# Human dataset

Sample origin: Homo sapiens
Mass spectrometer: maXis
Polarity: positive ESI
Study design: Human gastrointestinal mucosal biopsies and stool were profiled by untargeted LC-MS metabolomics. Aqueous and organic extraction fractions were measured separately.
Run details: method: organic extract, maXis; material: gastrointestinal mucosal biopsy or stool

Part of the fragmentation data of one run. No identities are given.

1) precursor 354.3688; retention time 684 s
107.0851:7
124.9982:14
133.9744:6
148.0813:11
184.0716:76
185.0748:12
218.0013:8
264.2628:33
264.3246:7
265.2696:8
268.2982:7
284.2946:30
285.2962:7
354.3682:100

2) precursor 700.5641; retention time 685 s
124.9989:4
184.0719:90
252.2650:17
256.2627:5
264.2669:100
265.2688:29
282.2756:21
283.2805:5
313.2699:4
339.2850:3
502.4952:9
520.5035:17
521.5038:5
682.5535:6

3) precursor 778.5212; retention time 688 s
146.9789:34
184.0702:100
185.0741:9
573.4787:13
574.4792:5
591.5259:2
595.4593:29
596.4615:14
597.4708:4
719.4503:20
720.4535:9
721.4598:4
775.5867:4
778.5203:27

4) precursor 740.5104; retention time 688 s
95.0840:4
107.0844:5
109.1014:4
123.1163:4
146.9800:4
175.1439:6
184.0706:21
263.2311:13
306.2757:9
337.2705:7
599.4929:100
600.4954:41
601.4982:11
683.4871:6

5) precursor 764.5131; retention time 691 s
124.9991:7
146.9800:7
164.0076:9
184.0719:100
185.0740:18
337.2682:12
467.3665:10
577.5112:9
582.5387:9
621.4787:7
623.4965:27
624.5013:12
719.4514:6
762.4990:6

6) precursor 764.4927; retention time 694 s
120.9616:9
164.0025:12
184.0671:100
185.0703:11
186.0692:6
339.2760:11
467.3574:7
483.3455:5
577.4943:8
599.4824:6
621.4592:6
623.4825:30
624.4824:15
719.4344:7

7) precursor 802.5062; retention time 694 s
124.9949:4
146.9765:14
184.0667:100
185.0690:4
597.4591:5
597.4913:2
598.4753:3
601.4890:3
619.4479:15
620.4484:4
623.4711:3
743.4366:3
744.4357:3
802.5033:10

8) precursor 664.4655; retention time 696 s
137.1294:11
184.0641:11
193.2014:10
211.1983:29
239.2234:10
269.1668:12
282.2624:12
312.2527:10
313.2657:14
359.1435:11
403.4222:11
523.4492:100
524.4564:26
622.0066:17

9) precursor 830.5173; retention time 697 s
146.9757:34
184.0652:100
245.0102:8
304.0790:20
329.1006:9
388.1679:9
489.3349:8
500.2896:11
505.3268:8
572.3117:9
645.4570:14
646.4612:10
769.4420:8
828.5173:10

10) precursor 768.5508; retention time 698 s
146.9756:25
184.0659:100
185.0683:8
335.2484:6
385.2568:13
467.3552:6
563.5125:12
583.4789:5
585.4915:7
707.4644:8
709.4821:27
710.4854:11
766.5305:6
768.5476:11

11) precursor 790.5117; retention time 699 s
184.0626:100
185.0646:16
265.2371:9
267.2507:6
339.2708:7
341.2831:12
352.2638:11
493.3593:7
506.3955:6
603.4962:18
604.4998:12
605.5134:89
606.5176:52
607.5197:9

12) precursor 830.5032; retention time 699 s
146.9741:35
184.0625:100
304.0722:21
388.1618:15
489.3253:14
500.2801:14
505.3184:14
613.3135:13
645.4479:27
646.4501:14
769.4294:16
770.4409:11
828.4968:21
830.5105:9

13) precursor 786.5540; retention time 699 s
124.9922:3
184.0629:100
185.0657:11
186.0675:2
341.2834:1
352.2657:1
599.4626:1
603.4984:6
604.5036:2
605.5135:13
783.5249:2
784.5292:2
786.5571:3

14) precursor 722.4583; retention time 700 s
107.0785:4
131.0762:6
133.0903:5
145.0910:5
184.0600:100
185.0630:13
201.1480:5
266.2645:8
279.2474:10
359.2314:55
360.2333:17
364.2336:18
365.2355:5
581.4478:6

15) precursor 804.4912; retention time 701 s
124.9910:3
146.9713:24
184.0601:100
185.0626:4
465.2010:2
599.4583:8
600.4641:3
621.4384:21
622.4421:10
623.4478:2
745.4212:15
746.4269:8
747.4272:2
804.4910:23

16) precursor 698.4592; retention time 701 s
256.2437:15
266.2635:24
279.2469:24
284.2721:48
302.2792:14
311.2334:24
312.2394:21
335.2324:39
337.2486:68
338.2556:18
364.2317:22
388.2310:15
522.4839:100
540.4950:34

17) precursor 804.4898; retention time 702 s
146.9709:66
184.0596:100
185.0627:4
465.2015:4
502.2908:3
599.4556:19
600.4590:7
621.4368:51
622.4388:22
623.4446:7
745.4200:36
746.4237:14
747.4285:5
804.4878:53

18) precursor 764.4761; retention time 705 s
146.9729:39
184.0619:80
185.0663:14
239.2239:11
313.2554:11
385.2473:8
561.4495:16
583.4305:35
584.4349:11
623.4659:100
624.4675:65
625.4747:31
707.4170:19
708.4236:8

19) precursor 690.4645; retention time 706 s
109.0935:5
123.1092:5
135.1087:4
137.1269:4
184.0611:9
219.1998:4
237.2058:7
239.2210:9
280.2473:14
311.2407:7
313.2523:5
549.4531:100
550.4564:36
551.4604:13

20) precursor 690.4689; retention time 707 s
109.0950:5
121.0967:3
123.1106:4
135.1106:5
184.0622:3
237.2086:8
239.2234:7
240.2246:3
280.2491:6
282.2622:2
311.2404:5
549.4577:100
550.4604:45
551.4639:11

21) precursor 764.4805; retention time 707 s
146.9745:38
184.0629:100
185.0664:10
313.2590:9
561.4541:11
577.4896:9
583.4359:29
584.4402:9
623.4688:94
624.4722:44
625.4785:24
626.4847:13
707.4224:19
709.4789:8

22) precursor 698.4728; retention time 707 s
95.0812:11
121.0955:7
147.1087:7
184.0637:12
261.2038:10
266.2683:7
279.2550:9
335.2399:100
336.2442:18
337.2535:18
338.2524:9
364.2407:16
522.4939:7
559.4807:8

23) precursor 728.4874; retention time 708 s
124.9951:3
146.9752:18
184.0655:100
185.0676:3
339.2734:6
392.2750:1
523.4482:7
524.4510:2
545.4294:9
546.4299:4
587.4792:1
669.4173:6
670.4156:2
728.4860:10

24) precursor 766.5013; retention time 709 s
146.9761:69
184.0653:100
385.2533:13
561.4602:16
583.4411:38
584.4489:17
623.4742:77
624.4774:34
625.4921:40
626.4918:23
707.4299:32
708.4345:16
709.4836:16
766.4991:36

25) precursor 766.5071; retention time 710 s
146.9765:52
184.0665:100
185.0714:13
561.4669:19
583.4459:28
584.4506:18
623.4793:43
624.4828:23
625.4939:43
626.4967:16
707.4351:22
708.4488:10
709.4871:15
766.5061:29

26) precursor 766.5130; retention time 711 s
146.9774:41
184.0675:100
185.0707:7
561.4713:10
583.4519:20
584.4518:6
623.4831:14
624.4873:8
625.4988:18
626.5010:10
707.4402:12
708.4454:7
709.4908:15
766.5150:13

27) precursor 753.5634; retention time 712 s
107.0828:3
146.9775:10
184.0682:100
185.0706:8
207.9929:3
549.4703:3
570.5011:20
571.4559:3
571.5081:9
694.4938:17
695.4946:7
728.5016:3
750.5396:4
753.5662:9

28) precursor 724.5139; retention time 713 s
95.0836:10
121.0998:13
135.1145:9
146.9799:70
184.0701:73
185.0746:13
306.2710:9
337.2676:100
338.2722:22
388.2533:13
523.4633:36
545.4450:45
583.4980:9
669.4353:15

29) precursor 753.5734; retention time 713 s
146.9799:12
184.0703:100
185.0734:7
186.0718:3
308.2865:4
360.2524:4
453.3818:3
549.4695:3
570.5096:18
571.5116:7
572.4654:3
694.5027:19
695.5034:7
753.5739:9

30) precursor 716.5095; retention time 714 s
95.0839:9
121.0999:6
135.1146:5
184.0707:80
185.0719:9
237.2173:5
264.2652:6
265.2471:6
280.2547:6
339.2796:5
575.4916:100
575.5648:5
576.4972:46
577.4971:12
